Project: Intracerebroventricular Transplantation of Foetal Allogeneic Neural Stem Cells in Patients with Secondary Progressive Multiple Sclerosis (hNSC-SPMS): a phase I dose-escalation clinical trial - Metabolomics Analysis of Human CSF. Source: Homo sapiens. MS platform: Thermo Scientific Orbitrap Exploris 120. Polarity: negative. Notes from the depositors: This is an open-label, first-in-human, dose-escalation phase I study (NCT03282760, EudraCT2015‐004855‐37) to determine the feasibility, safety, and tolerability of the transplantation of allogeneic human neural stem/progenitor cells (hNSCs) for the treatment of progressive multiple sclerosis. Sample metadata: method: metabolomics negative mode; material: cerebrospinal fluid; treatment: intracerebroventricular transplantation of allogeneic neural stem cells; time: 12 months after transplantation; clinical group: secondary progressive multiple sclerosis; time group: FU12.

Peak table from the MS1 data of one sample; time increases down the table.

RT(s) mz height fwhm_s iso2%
134 840.576 9.7e5 11 -
134 225.008 9.4e5 2 -
134 240.023 8.5e5 1 -
134 417.341 6.6e5 5 -
134 241.020 6.6e5 1 -
134 403.289 5.4e5 7 90
134 670.176 3.5e5 4 -
134 225.150 3.4e5 2 -
134 329.288 2.0e5 4 -
134 433.012 1.8e5 4 -
134 474.388 1.1e5 3 -
134 421.299 1.1e5 3 -
134 525.042 9.9e4 1 -
134 185.118 7.4e4 2 -
134 259.119 6.1e5 1 -
134 468.290 5.6e5 17 -
134 391.270 2.8e5 1 -
134 226.007 2.0e5 2 -
134 940.162 1.7e5 4 -
134 303.020 1.6e5 2 -
134 428.049 1.5e5 1 -
134 452.072 1.2e5 2 -
134 955.121 1.1e5 2 -
134 965.195 8.5e4 1 -
134 731.067 7.9e4 3 -
134 389.077 1.2e6 1 -
134 226.987 8.4e5 1 -
134 895.155 7.0e5 4 26
134 83.050 5.2e5 1 -
134 451.291 2.6e5 7 -
134 511.359 1.7e5 2 -
134 68.996 1.6e5 5 -
134 930.133 1.0e5 1 -
134 857.093 9.9e4 2 -
134 793.535 8.2e4 2 -
134 118.016 6.4e4 3 -
135 183.139 5.1e5 1 -
135 330.072 3.2e5 1 -
135 445.085 1.9e5 5 -
135 449.061 4.1e5 2 -
135 317.055 1.3e6 1 -
135 173.025 8.3e5 1 -
135 301.041 8.3e5 1 -
135 243.197 6.9e5 1 -
135 716.523 4.6e5 5 -
135 225.062 3.3e5 1 -
135 645.131 3.2e5 3 -
135 528.071 2.8e5 2 -
135 361.081 9.1e5 1 -
135 379.216 5.0e5 2 -
135 448.064 4.6e5 3 -
135 717.527 4.1e5 2 -
135 792.532 4.0e5 2 -
135 103.040 3.2e5 4 -
135 125.899 2.9e5 3 -
136 501.051 1.3e6 2 61
136 433.066 7.0e5 1 -
136 511.080 6.1e5 1 -
136 419.051 5.5e5 2 -
136 302.985 3.9e5 2 -
136 939.161 3.1e5 4 -
136 342.177 2.9e5 2 -
136 766.539 6.6e5 14 -
136 931.131 4.3e5 3 67
136 805.104 4.2e5 6 -
136 392.309 4.0e5 9 -
136 788.544 3.2e5 2 -
136 136.863 3.2e5 4 -
136 750.544 2.7e5 6 -
136 129.056 1.8e5 5 -
136 929.132 4.7e5 5 -
137 226.987 8.7e5 1 -
137 493.124 4.3e5 1 -
137 403.289 2.7e5 7 -
137 333.138 1.9e5 2 -
137 426.188 1.7e5 7 -
137 479.108 1.0e6 1 -
137 507.012 1.0e6 1 -
137 78.919 5.1e5 60 -
137 432.082 4.8e5 1 -
137 503.069 4.7e5 1 -
137 669.175 3.1e5 2 -
137 120.032 2.7e5 10 -
137 789.548 1.2e5 2 -
137 388.155 1.3e6 2 -
137 505.051 4.9e5 2 -
137 767.543 4.0e5 4 -
137 161.046 2.7e5 7 -
137 367.222 1.5e5 6 -
137 348.203 1.2e5 3 -
137 155.874 1.1e5 4 -
137 167.020 4.8e5 1 -
137 282.995 4.4e5 1 -
137 595.102 4.3e5 2 -
137 523.062 4.3e5 1 -
137 227.022 3.0e5 1 -
137 311.063 2.0e5 2 -
137 214.859 1.3e5 6 -
137 223.798 6.6e4 3 -
138 357.014 7.2e5 1 -
138 526.091 3.2e5 1 -
138 269.034 3.1e5 1 -
138 312.172 2.8e5 9 -
138 243.036 2.8e5 2 -
138 301.006 2.7e5 2 -
138 417.322 1.9e5 7 -
138 194.906 1.1e5 6 -
138 463.095 1.1e6 1 -
138 519.104 7.6e5 1 -
138 317.072 7.3e5 1 -
138 356.084 6.9e5 1 -
138 619.283 5.7e5 1 -
138 367.125 4.2e5 1 -
138 393.104 2.6e5 1 -
138 89.042 2.3e5 2 -
138 439.183 1.7e5 1 -
138 850.490 1.4e5 5 -
138 635.037 1.3e6 1 57
138 486.020 2.8e5 2 -
138 326.188 2.5e5 10 -
138 540.093 2.0e5 5 -
138 745.118 1.9e5 3 47
138 470.261 1.6e5 7 -
138 427.182 1.3e5 7 -
138 381.195 1.1e5 4 -
138 89.024 6.7e5 3 -
138 271.228 5.7e5 2 -
138 248.080 4.5e5 11 -
138 82.954 4.0e5 11 -
138 87.009 3.1e5 10 -
138 119.933 1.0e5 6 -
139 125.900 2.2e5 5 -
139 84.951 1.3e5 5 -
139 66.010 8.8e4 2 -
139 583.101 7.2e4 2 -
139 463.059 1.3e6 2 16
139 539.092 1.1e6 3 -
139 376.041 9.1e5 1 -
139 593.122 7.9e5 3 -
139 123.902 5.3e5 22 -
139 269.212 4.9e5 2 -
139 413.016 3.1e5 1 -
139 954.123 1.9e5 5 -
139 854.591 1.6e5 3 -
139 358.013 1.4e5 2 -
139 655.068 1.2e5 2 -
139 284.268 1.0e5 4 -
139 146.035 6.1e4 4 -
139 595.120 1.1e6 2 27
139 729.142 1.0e6 2 41
139 581.104 4.8e5 2 -
139 715.126 3.9e5 3 -
139 716.127 3.0e5 2 -
139 403.325 2.4e5 6 -
139 391.020 1.9e5 2 -
139 593.373 1.8e5 7 -
139 817.158 1.7e5 4 -
139 898.491 1.5e5 3 -
139 685.170 1.2e5 1 -
139 462.116 1.1e5 4 -
139 639.128 1.1e5 2 -
139 743.543 1.1e5 4 -
139 733.139 1.0e5 2 -
139 617.102 9.1e4 1 -
139 866.591 8.2e4 3 -
139 445.085 7.6e5 2 -
139 501.069 7.0e5 1 13
139 705.097 5.4e5 2 65
139 943.184 4.1e5 4 99
139 197.155 3.2e5 2 -
139 874.491 1.9e5 5 -
139 256.236 1.9e5 4 -
139 732.116 1.4e5 3 -
139 418.344 1.3e5 4 -
139 579.070 1.3e5 3 -
139 793.168 1.0e5 4 -
139 115.040 9.7e4 5 -
139 138.860 9.6e4 3 -
139 307.200 8.7e4 4 -
139 143.071 8.2e4 2 -
139 450.297 8.2e4 4 -
139 387.293 8.0e4 3 -
139 640.129 7.7e4 2 -
139 876.506 7.6e4 4 -
140 132.868 1.2e6 7 -
140 499.072 1.1e6 2 -
140 669.120 8.2e5 2 37
140 221.155 3.5e5 1 -
140 329.288 1.6e5 6 -
140 253.075 1.4e5 2 -
140 344.175 1.3e5 4 -
140 361.278 1.3e5 4 -
140 611.384 1.0e5 4 -
140 179.056 9.7e4 2 -
140 255.197 8.7e4 3 -
140 279.164 8.5e4 4 -
140 149.061 8.1e4 4 -
140 112.955 7.9e4 2 -
140 110.976 6.7e4 2 -
140 333.138 2.1e5 2 -
